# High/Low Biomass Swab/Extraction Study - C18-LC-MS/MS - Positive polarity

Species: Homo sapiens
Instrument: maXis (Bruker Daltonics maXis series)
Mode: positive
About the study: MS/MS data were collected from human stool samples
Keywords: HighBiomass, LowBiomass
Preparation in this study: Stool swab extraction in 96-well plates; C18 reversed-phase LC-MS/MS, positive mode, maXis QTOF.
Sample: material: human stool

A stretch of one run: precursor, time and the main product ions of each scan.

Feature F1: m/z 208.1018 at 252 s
mass/charge | I(rel)
---: | ---:
84.051 | 33
84.958 | 51
87.041 | 44
97.992 | 40
125.987 | 100
134.095 | 60
147.993 | 53
149.978 | 22
156.003 | 18
167.013 | 37
168.032 | 43
168.989 | 54
177.081 | 50
183.997 | 43
185.976 | 71
186.967 | 66
187.038 | 56
208.101 | 35

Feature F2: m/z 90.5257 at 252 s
mass/charge | I(rel)
---: | ---:
79.017 | 50
87.006 | 9
87.952 | 8
88.023 | 100

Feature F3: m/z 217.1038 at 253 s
mass/charge | I(rel)
---: | ---:
97.994 | 15
105.032 | 13
108.960 | 15
131.098 | 12
133.934 | 18
135.112 | 13
151.982 | 13
156.110 | 16
158.081 | 13
176.864 | 8
176.972 | 14
177.057 | 8
177.934 | 12
178.087 | 12
178.913 | 19
183.097 | 11
188.228 | 20
191.007 | 13
193.003 | 16
193.054 | 9
194.939 | 8
194.989 | 12
195.968 | 12
197.013 | 3
199.072 | 13
199.100 | 20
213.113 | 19
217.104 | 100

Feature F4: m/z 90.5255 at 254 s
mass/charge | I(rel)
---: | ---:
77.998 | 24
79.017 | 100
82.015 | 14
88.023 | 94
89.022 | 28

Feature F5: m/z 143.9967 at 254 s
mass/charge | I(rel)
---: | ---:
84.958 | 100
85.062 | 45
98.971 | 50
104.008 | 53
105.033 | 9
121.964 | 41
122.019 | 12
125.981 | 46
125.999 | 47
131.969 | 51
135.077 | 51
143.996 | 85

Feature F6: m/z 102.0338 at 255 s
mass/charge | I(rel)
---: | ---:
79.000 | 19
79.019 | 92
83.958 | 6
88.023 | 100
89.934 | 30
91.024 | 7
97.029 | 26
99.988 | 11
100.038 | 12

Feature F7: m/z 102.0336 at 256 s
mass/charge | I(rel)
---: | ---:
79.017 | 47
86.033 | 4
87.887 | 7
87.971 | 9
88.023 | 100
88.092 | 3
88.944 | 3
89.019 | 8
91.030 | 7
97.028 | 69
100.034 | 14

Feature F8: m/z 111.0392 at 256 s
mass/charge | I(rel)
---: | ---:
77.998 | 70
87.003 | 83
88.022 | 79
90.005 | 100
97.027 | 70
99.015 | 93
111.037 | 93

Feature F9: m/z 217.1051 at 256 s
mass/charge | I(rel)
---: | ---:
113.969 | 22
129.053 | 26
133.022 | 23
141.051 | 11
141.961 | 29
158.079 | 25
164.892 | 11
171.931 | 19
172.097 | 34
173.103 | 32
174.992 | 13
175.199 | 3
178.061 | 31
181.054 | 23
185.984 | 24
189.064 | 26
189.118 | 30
190.205 | 14
190.990 | 6
193.001 | 27
194.945 | 31
195.048 | 31
198.055 | 33
199.134 | 39
217.105 | 100

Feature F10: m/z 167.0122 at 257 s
mass/charge | I(rel)
---: | ---:
82.024 | 8
84.956 | 26
88.947 | 18
102.977 | 29
105.035 | 50
120.980 | 21
124.091 | 25
125.985 | 100
142.960 | 16
142.979 | 17
143.998 | 29
145.016 | 26
146.156 | 21
149.079 | 27
149.966 | 20
150.088 | 23
152.104 | 19
155.098 | 17
157.053 | 24
158.041 | 29
162.012 | 19

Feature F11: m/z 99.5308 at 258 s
mass/charge | I(rel)
---: | ---:
79.016 | 64
88.008 | 79
88.021 | 83
90.908 | 17
97.029 | 100

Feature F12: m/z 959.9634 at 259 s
mass/charge | I(rel)
---: | ---:
121.100 | 24
173.040 | 24
191.108 | 24
213.069 | 23
219.146 | 36
334.002 | 28
384.852 | 23
406.125 | 23
409.993 | 23
438.341 | 27
448.918 | 26
455.353 | 27
622.017 | 25
626.662 | 24
635.386 | 27
645.162 | 29
659.987 | 31
692.422 | 28
716.952 | 26
721.366 | 27
753.069 | 26
758.868 | 23
767.233 | 23
801.340 | 26
804.382 | 25
816.755 | 27
825.975 | 24
832.037 | 27
840.866 | 43
851.621 | 27
909.538 | 28
915.074 | 26
941.478 | 21
949.989 | 34
957.993 | 26
959.952 | 100

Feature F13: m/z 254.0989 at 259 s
mass/charge | I(rel)
---: | ---:
89.056 | 21
150.066 | 34
151.108 | 24
153.106 | 4
153.971 | 29
165.953 | 13
172.098 | 88
174.062 | 24
174.161 | 22
190.016 | 23
193.999 | 4
195.009 | 22
213.008 | 30
213.264 | 6
213.944 | 9
214.002 | 26
215.018 | 28
226.111 | 15
228.942 | 43
230.950 | 15
231.086 | 17
239.142 | 30
239.943 | 29
240.917 | 24
254.099 | 100

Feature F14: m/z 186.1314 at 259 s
mass/charge | I(rel)
---: | ---:
76.023 | 33
84.958 | 56
116.970 | 56
123.079 | 50
127.094 | 57
128.992 | 55
140.079 | 50
143.996 | 97
144.022 | 49
144.997 | 65
145.050 | 68
145.107 | 46
149.966 | 54
154.043 | 71
158.016 | 17
162.006 | 74
163.125 | 100
166.066 | 51
167.080 | 22
167.098 | 58
173.121 | 34
173.975 | 46
179.987 | 55
180.018 | 44
181.128 | 38

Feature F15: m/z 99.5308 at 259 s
mass/charge | I(rel)
---: | ---:
78.990 | 9
79.013 | 9
82.011 | 32
97.029 | 100
97.988 | 35

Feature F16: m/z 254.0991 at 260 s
mass/charge | I(rel)
---: | ---:
87.044 | 23
93.072 | 19
109.075 | 5
125.990 | 16
136.012 | 26
151.098 | 16
163.075 | 30
168.945 | 21
172.095 | 100
175.065 | 5
186.109 | 16
194.839 | 20
207.141 | 23
210.093 | 19
212.000 | 19
212.095 | 22
212.942 | 23
213.174 | 4
218.984 | 22
220.106 | 22
222.170 | 9
225.976 | 14
231.055 | 7
237.185 | 21
238.983 | 16
239.143 | 24
241.043 | 6
241.918 | 7
250.874 | 10
254.099 | 68

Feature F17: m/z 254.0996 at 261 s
mass/charge | I(rel)
---: | ---:
84.960 | 25
94.074 | 34
98.985 | 41
138.030 | 8
141.157 | 36
172.099 | 100
187.114 | 30
189.050 | 53
193.933 | 36
194.998 | 30
211.100 | 30
212.006 | 25
213.999 | 24
229.050 | 30
229.978 | 31
232.166 | 12
232.247 | 12
233.051 | 27
233.209 | 44
236.983 | 4
237.127 | 29
239.151 | 20
239.179 | 24
241.188 | 24
250.267 | 8
254.101 | 76

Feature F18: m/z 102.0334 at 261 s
mass/charge | I(rel)
---: | ---:
79.018 | 54
88.023 | 100
97.029 | 23
99.024 | 10
100.035 | 19

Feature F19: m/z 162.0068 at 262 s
mass/charge | I(rel)
---: | ---:
98.987 | 43
105.037 | 51
107.051 | 37
115.964 | 59
137.058 | 65
137.976 | 71
139.006 | 41
139.984 | 100
140.009 | 58
160.075 | 59
162.004 | 52

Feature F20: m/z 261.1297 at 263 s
mass/charge | I(rel)
---: | ---:
79.908 | 25
119.091 | 2
125.068 | 17
139.116 | 17
143.989 | 16
160.986 | 18
174.905 | 12
186.112 | 5
196.910 | 14
203.028 | 20
203.064 | 13
204.074 | 19
204.125 | 12
204.202 | 6
219.101 | 17
220.026 | 12
220.103 | 19
221.048 | 37
236.962 | 13
237.041 | 6
237.063 | 19
238.031 | 18
248.014 | 34
261.129 | 100

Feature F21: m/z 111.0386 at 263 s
mass/charge | I(rel)
---: | ---:
79.018 | 28
87.000 | 30
88.022 | 100
90.010 | 14
97.028 | 36

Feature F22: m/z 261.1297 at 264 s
mass/charge | I(rel)
---: | ---:
85.104 | 29
100.901 | 14
136.008 | 18
143.997 | 19
162.007 | 21
177.944 | 23
186.112 | 18
197.091 | 23
203.030 | 15
219.069 | 22
221.069 | 20
224.044 | 17
230.886 | 2
235.028 | 22
244.171 | 22
247.957 | 17
248.061 | 32
249.029 | 28
251.145 | 27
261.132 | 100

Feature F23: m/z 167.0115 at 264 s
mass/charge | I(rel)
---: | ---:
84.959 | 100
102.964 | 17
105.032 | 41
122.095 | 34
124.089 | 12
125.986 | 63
131.073 | 43
143.043 | 38
143.963 | 36
143.998 | 66
145.105 | 6
146.019 | 50
149.084 | 30
150.025 | 36
156.048 | 23
156.998 | 23
162.010 | 31

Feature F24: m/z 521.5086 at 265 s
mass/charge | I(rel)
---: | ---:
120.037 | 43
121.061 | 41
154.999 | 43
162.914 | 45
190.095 | 45
210.120 | 44
237.063 | 54
240.001 | 39
243.920 | 60
254.144 | 39
259.926 | 45
260.924 | 64
276.822 | 47
277.931 | 40
292.914 | 40
296.200 | 42
302.028 | 38
311.233 | 65
316.025 | 47
321.206 | 46
372.656 | 54
390.921 | 40
393.930 | 40
395.480 | 44
401.459 | 49
402.037 | 44
405.965 | 50
428.198 | 42
443.978 | 43
455.353 | 62
468.669 | 43
498.489 | 100
499.504 | 52
507.033 | 39
507.490 | 41
515.800 | 42

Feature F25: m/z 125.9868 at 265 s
mass/charge | I(rel)
---: | ---:
84.960 | 100
101.031 | 57
102.030 | 50
115.045 | 64
124.052 | 49

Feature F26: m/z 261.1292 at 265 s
mass/charge | I(rel)
---: | ---:
80.951 | 25
87.047 | 26
121.111 | 45
140.004 | 11
143.996 | 21
145.079 | 26
157.025 | 25
160.987 | 20
175.110 | 19
183.081 | 26
195.064 | 21
200.131 | 21
203.031 | 33
203.935 | 9
221.048 | 27
224.937 | 21
227.164 | 18
238.872 | 8
259.020 | 31
259.116 | 17
259.183 | 17
261.131 | 100

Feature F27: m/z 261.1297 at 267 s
mass/charge | I(rel)
---: | ---:
129.098 | 16
143.995 | 24
160.981 | 20
161.133 | 13
162.008 | 30
178.898 | 18
181.055 | 27
186.117 | 20
197.013 | 23
197.088 | 23
197.999 | 15
200.984 | 23
201.077 | 18
201.927 | 13
203.026 | 22
207.170 | 13
213.973 | 18
215.050 | 11
218.067 | 12
218.972 | 21
219.060 | 24
220.026 | 11
225.161 | 20
225.182 | 4
227.089 | 13
227.146 | 16
228.966 | 11
229.743 | 16
230.062 | 23
238.031 | 22
243.150 | 22
244.115 | 13
249.142 | 24
261.133 | 100

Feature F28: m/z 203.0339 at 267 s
mass/charge | I(rel)
---: | ---:
78.892 | 33
83.090 | 63
84.961 | 34
97.989 | 40
101.952 | 31
103.943 | 27
106.044 | 15
112.077 | 50
130.087 | 36
135.075 | 17
137.095 | 51
141.001 | 38
141.088 | 39
142.049 | 60
142.984 | 46
143.996 | 100
144.101 | 40
145.017 | 28
160.966 | 36
160.994 | 33
162.005 | 42
163.018 | 37
169.986 | 11
178.956 | 24
178.982 | 41
181.013 | 31
182.025 | 32
186.006 | 60
197.027 | 31
203.033 | 24

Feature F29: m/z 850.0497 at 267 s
mass/charge | I(rel)
---: | ---:
161.037 | 35
215.042 | 48
272.082 | 28
295.184 | 35
295.840 | 51
303.914 | 29
310.924 | 34
316.198 | 33
339.936 | 49
391.932 | 49
402.839 | 34
408.991 | 31
423.103 | 29
430.897 | 39
431.367 | 30
431.954 | 33
458.889 | 43
478.920 | 31
490.476 | 31
509.686 | 31
537.411 | 29
543.953 | 32
563.970 | 37
588.963 | 29
609.270 | 39
623.034 | 36
675.995 | 63
693.984 | 31
755.007 | 40
756.783 | 35
765.670 | 40
771.761 | 33
801.171 | 43
807.994 | 100
809.005 | 32
810.017 | 39

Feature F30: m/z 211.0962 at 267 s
mass/charge | I(rel)
---: | ---:
90.980 | 75
105.033 | 100
107.074 | 39
107.090 | 65
120.091 | 48
123.941 | 11
130.089 | 60
135.971 | 46
141.091 | 51
143.998 | 55
149.060 | 42
149.154 | 39
151.930 | 28
164.982 | 57
175.953 | 72
176.095 | 36
184.115 | 16
192.080 | 18
193.070 | 46
194.992 | 12
207.053 | 47

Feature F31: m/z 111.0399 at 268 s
mass/charge | I(rel)
---: | ---:
77.998 | 9
79.021 | 29
87.005 | 34
87.054 | 5
88.022 | 58
92.942 | 18
97.028 | 100
99.011 | 27
100.032 | 28

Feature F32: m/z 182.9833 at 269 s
mass/charge | I(rel)
---: | ---:
84.958 | 47
97.967 | 53
100.991 | 43
101.949 | 31
112.083 | 18
112.983 | 36
113.966 | 44
119.956 | 43
125.959 | 34
133.966 | 30
137.097 | 47
141.958 | 100
143.881 | 31
143.996 | 49
149.011 | 31
150.015 | 53
150.900 | 26
158.969 | 63
159.969 | 33
160.117 | 63
160.976 | 6
162.015 | 46
164.994 | 47
169.043 | 54
172.084 | 39
181.039 | 53

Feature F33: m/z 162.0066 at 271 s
mass/charge | I(rel)
---: | ---:
97.988 | 53
107.049 | 43
113.873 | 4
114.094 | 53
120.041 | 65
121.972 | 46
125.088 | 47
130.042 | 43
137.972 | 31
138.114 | 25
139.987 | 85
143.994 | 28
158.034 | 57
158.119 | 12
162.006 | 100

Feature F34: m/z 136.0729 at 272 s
mass/charge | I(rel)
---: | ---:
94.063 | 9
95.049 | 13
100.070 | 6
106.048 | 15
107.049 | 10
111.856 | 2
126.835 | 5
128.023 | 15
133.895 | 5
136.075 | 100

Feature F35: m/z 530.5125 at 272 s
mass/charge | I(rel)
---: | ---:
95.086 | 60
106.062 | 50
136.070 | 49
175.984 | 63
190.049 | 59
214.127 | 50
259.046 | 65
263.106 | 53
264.977 | 59
270.942 | 41
291.025 | 55
293.912 | 52
302.135 | 51
315.128 | 46
336.992 | 40
339.225 | 100
340.923 | 76
356.185 | 42
359.910 | 47
389.017 | 40
398.172 | 48
401.224 | 53
417.995 | 63
443.396 | 54
452.845 | 48
457.940 | 72
466.987 | 43
470.021 | 41
473.653 | 59
482.189 | 90
496.332 | 43
498.484 | 51
507.501 | 65
510.010 | 41
510.167 | 71
511.022 | 72

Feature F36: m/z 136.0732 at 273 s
mass/charge | I(rel)
---: | ---:
85.097 | 14
94.900 | 9
97.992 | 11
113.039 | 19
136.073 | 100

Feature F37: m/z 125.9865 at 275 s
mass/charge | I(rel)
---: | ---:
84.960 | 94
108.956 | 100
114.032 | 11
115.031 | 57
115.048 | 78
124.050 | 60
125.986 | 47

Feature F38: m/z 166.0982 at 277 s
mass/charge | I(rel)
---: | ---:
84.959 | 73
98.977 | 24
105.035 | 22
116.131 | 24
123.084 | 16
124.085 | 54
124.968 | 28
125.987 | 100
134.044 | 21
141.987 | 25
143.998 | 47
145.014 | 27
145.997 | 25
146.041 | 11
149.023 | 22
149.976 | 23
163.026 | 21
166.095 | 30

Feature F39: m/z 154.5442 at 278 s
mass/charge | I(rel)
---: | ---:
98.059 | 89
110.972 | 69
113.072 | 84
113.968 | 100
126.095 | 71
126.970 | 69
131.974 | 69
132.946 | 77
145.016 | 67
147.148 | 33

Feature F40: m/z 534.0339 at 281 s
mass/charge | I(rel)
---: | ---:
165.943 | 64
171.013 | 64
172.103 | 68
182.981 | 59
202.900 | 56
203.915 | 59
243.935 | 75
272.069 | 100
285.180 | 65
314.066 | 80
319.939 | 60
321.924 | 69
334.409 | 97
342.989 | 81
368.118 | 56
369.978 | 55
387.231 | 53
393.161 | 73
399.867 | 63
405.165 | 57
405.973 | 60
407.192 | 55
408.935 | 56
413.099 | 76
449.926 | 68
451.006 | 79
453.937 | 53
460.556 | 60
477.873 | 61
499.504 | 56
509.032 | 55
511.007 | 68
514.717 | 79
517.993 | 60
520.026 | 57
531.501 | 73
